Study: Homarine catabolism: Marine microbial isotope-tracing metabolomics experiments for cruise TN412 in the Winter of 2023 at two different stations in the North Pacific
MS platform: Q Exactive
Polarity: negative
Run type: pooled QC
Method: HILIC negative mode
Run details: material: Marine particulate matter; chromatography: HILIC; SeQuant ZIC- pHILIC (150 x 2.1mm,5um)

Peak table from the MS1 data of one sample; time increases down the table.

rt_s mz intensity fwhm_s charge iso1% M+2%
656 130.040 4.0e5 31 1 9 7
656 89.013 1.5e5 21 - - -
656 160.051 7.8e4 14 - - -
656 164.046 6.6e4 5 - - -
656 201.078 6.5e4 8 - - -
656 162.078 6.3e4 12 - - -
656 142.040 6.2e4 12 - - -
656 158.046 5.7e4 23 - - -
656 156.056 5.2e4 44 - - -
656 188.057 4.7e4 17 - - -
657 91.029 4.5e5 19 - - -
657 131.035 3.8e5 22 1 7 -
657 122.035 2.8e5 34 - - -
657 65.997 2.0e5 12 - - -
657 175.062 1.9e5 12 - - -
657 124.051 1.8e5 26 - - -
657 125.035 1.1e5 38 - - -
657 187.062 9.4e4 39 - - -
657 104.024 8.7e4 4 - - -
657 161.046 8.6e4 23 - - -
657 80.024 8.2e4 20 - - -
657 140.046 7.3e4 16 - - -
657 146.035 7.3e4 22 - - -
657 191.056 6.1e4 11 - - -
657 185.083 5.9e4 14 - - -
657 120.019 5.8e4 23 - - -
657 138.030 5.8e4 17 - - -
657 210.078 5.5e4 13 - - -
657 186.043 5.2e4 10 - - -
657 143.035 5.0e4 9 - - -
657 169.051 4.8e4 14 - - -
657 137.046 4.8e4 8 - - -
657 176.046 4.5e4 4 - - -
658 167.020 6.8e4 11 - - -
659 248.053 1.3e5 48 - - -
659 167.012 1.3e5 29 - - -
660 110.925 3.2e5 43 - - -
660 164.835 2.4e5 7 - - -
660 302.990 7.6e4 10 1 21 -
660 61.001 7.1e4 12 - - -
660 165.040 5.4e4 15 - - -
661 184.007 2.1e5 48 - - -
661 338.966 1.6e5 10 1 17 85
661 303.002 5.7e4 8 - - -
663 97.972 5.0e4 51 - - -
664 157.010 4.5e4 10 - - -
665 110.925 3.3e5 5 - - -
665 167.078 1.7e5 8 - - -
666 203.056 9.3e4 9 - - -
666 166.075 4.2e4 9 - - -
668 160.841 3.1e5 5 - - -
668 162.838 2.9e5 5 - - -
668 144.969 7.9e4 15 - - -
669 96.921 4.7e5 11 - - -
669 142.972 2.1e5 16 - - -
669 195.976 1.9e5 18 - - -
669 193.979 1.4e5 16 - - -
669 197.973 9.3e4 15 - - -
669 301.983 5.2e4 10 - - -
670 87.971 2.3e5 16 - - -
670 123.948 5.7e4 10 - - -
671 140.975 2.1e5 19 - - -
671 89.969 1.5e5 16 - - -
671 112.998 9.8e4 38 - - -
671 329.483 4.6e4 13 - - -
671 303.980 4.4e4 9 - - -
673 74.939 2.6e5 19 - - -
673 128.900 1.3e5 37 - - -
673 117.018 1.1e5 23 - - -
673 125.945 5.9e4 20 - - -
673 63.991 5.4e4 23 - - -
673 106.922 4.8e4 21 - - -
673 356.983 4.4e4 15 - - -
673 110.925 4.2e5 8 - - -
673 112.985 1.2e5 54 - - -
673 113.923 4.3e4 25 - - -
674 236.114 1.4e5 8 - - -
674 288.104 6.7e4 10 - - -
674 250.049 4.2e4 23 - - -
675 126.903 2.1e5 40 - - -
676 112.922 3.1e5 51 - - -
676 148.863 1.9e5 34 - - -
676 286.107 1.9e5 8 - - -
677 152.883 1.4e5 6 - - -
677 118.050 1.2e5 6 - - -
677 262.784 9.0e4 4 - - -
677 114.919 7.7e4 37 - - -
677 202.828 6.4e4 3 - - -
677 286.912 5.8e4 6 - - -
677 111.926 5.7e4 37 - - -
677 260.787 4.2e4 3 - - -
678 208.934 2.3e5 4 - - -
678 92.959 2.0e5 8 1 12 38
678 159.905 1.7e5 5 - - -
678 88.003 1.7e5 37 - - -
678 150.886 1.4e5 5 - - -
678 268.801 1.2e5 5 - - -
678 210.931 9.0e4 5 - - -
678 270.798 8.5e4 4 - - -
678 266.804 7.8e4 6 - - -
